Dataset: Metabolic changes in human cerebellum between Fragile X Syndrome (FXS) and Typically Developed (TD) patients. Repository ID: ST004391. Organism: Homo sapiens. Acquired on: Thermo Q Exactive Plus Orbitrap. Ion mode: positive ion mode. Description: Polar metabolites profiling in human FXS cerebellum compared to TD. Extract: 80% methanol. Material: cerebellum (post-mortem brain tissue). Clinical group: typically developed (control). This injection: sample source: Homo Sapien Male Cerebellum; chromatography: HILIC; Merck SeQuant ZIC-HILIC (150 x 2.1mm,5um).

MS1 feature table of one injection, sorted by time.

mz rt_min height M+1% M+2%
124.076 11.98 2.8e4 - -
256.916 12.01 4.4e4 - -
313.176 12.01 2.5e4 - -
167.082 12.03 7.6e4 - -
610.184 12.03 3.5e4 - -
174.112 12.03 3.1e4 - -
150.091 12.03 2.9e4 - -
206.083 12.03 2.8e4 - -
686.200 12.03 2.8e4 - -
766.622 12.06 7.9e4 - -
777.216 12.06 4.9e4 - -
124.087 12.06 4.1e4 - -
126.092 12.06 3.6e4 - -
991.183 12.06 3.6e4 - -
717.630 12.08 4.2e4 - -
136.087 12.11 2.9e4 - -
139.075 12.11 2.8e4 - -
856.078 12.13 5.1e4 - -
250.927 12.13 4.6e4 - -
212.105 12.13 4.3e4 - -
128.071 12.13 3.8e4 - -
159.989 12.13 3.6e4 - -
183.102 12.13 3.5e4 - -
172.112 12.15 2.9e4 - -
139.050 12.15 2.6e4 - -
212.084 12.18 5.8e4 - -
855.719 12.18 5.2e4 - -
162.907 12.18 4.1e4 - -
216.123 12.18 3.8e4 - -
141.091 12.18 3.2e4 - -
98.985 12.18 2.9e4 - -
230.175 12.20 3.4e4 - -
144.927 12.23 1.4e5 - -
145.097 12.23 3.4e4 - -
159.986 12.25 3.5e4 - -
149.060 12.27 4.3e4 - -
610.184 12.27 3.9e4 - -
129.055 12.27 3.8e4 - -
185.117 12.27 3.2e4 - -
91.095 12.27 2.9e4 - -
181.122 12.30 2.9e4 - -
489.361 12.32 3.3e4 - -
215.094 12.37 4.1e4 - -
164.136 12.37 3.5e4 - -
176.092 12.37 3.5e4 - -
186.185 12.37 3.2e4 - -
200.165 12.40 4.0e4 - -
125.082 12.40 2.9e4 - -
160.108 12.42 3.2e4 - -
322.991 12.42 2.9e4 - -
147.106 12.44 6.0e4 - -
150.027 12.44 3.4e4 - -
445.165 12.44 3.3e4 - -
709.491 12.47 4.7e4 - -
855.934 12.47 3.8e4 - -
188.092 12.47 3.3e4 - -
124.076 12.47 2.9e4 - -
97.040 12.47 2.9e4 - -
212.087 12.49 7.3e4 - -
207.051 12.49 7.3e4 - -
443.253 12.49 6.2e4 - -
766.776 12.49 6.1e4 - -
254.147 12.49 6.0e4 - -
371.120 12.49 5.7e4 - -
365.105 12.49 4.9e4 - -
247.043 12.49 3.9e4 - -
231.069 12.49 3.7e4 - -
316.212 12.49 3.6e4 - -
80.050 12.49 3.1e4 - -
155.118 12.49 3.0e4 - -
333.169 12.52 2.3e5 - -
349.138 12.52 9.3e4 - -
212.085 12.52 7.6e4 - -
148.110 12.52 7.4e4 - -
212.106 12.52 6.3e4 - -
243.025 12.52 5.9e4 - -
225.014 12.52 4.8e4 - -
112.076 12.52 4.6e4 - -
805.766 12.52 4.4e4 - -
157.134 12.52 4.3e4 - -
206.139 12.52 3.9e4 - -
245.057 12.52 3.6e4 - -
150.091 12.52 3.5e4 - -
244.059 12.54 2.0e5 - -
246.054 12.54 9.4e4 - -
381.079 12.54 4.4e4 - -
351.133 12.54 4.0e4 - -
301.009 12.54 3.8e4 - -
87.056 12.54 3.0e4 - -
270.148 12.54 2.6e4 - -
185.069 12.57 7.4e4 - -
218.186 12.57 4.7e4 - -
91.030 12.57 3.8e4 - -
130.050 12.57 3.2e4 - -
74.095 12.59 5.9e4 - -
212.106 12.64 6.1e4 - -
78.956 12.64 3.8e4 - -
238.952 12.66 3.2e4 - -
139.075 12.66 3.0e4 - -
234.185 12.66 2.8e4 - -
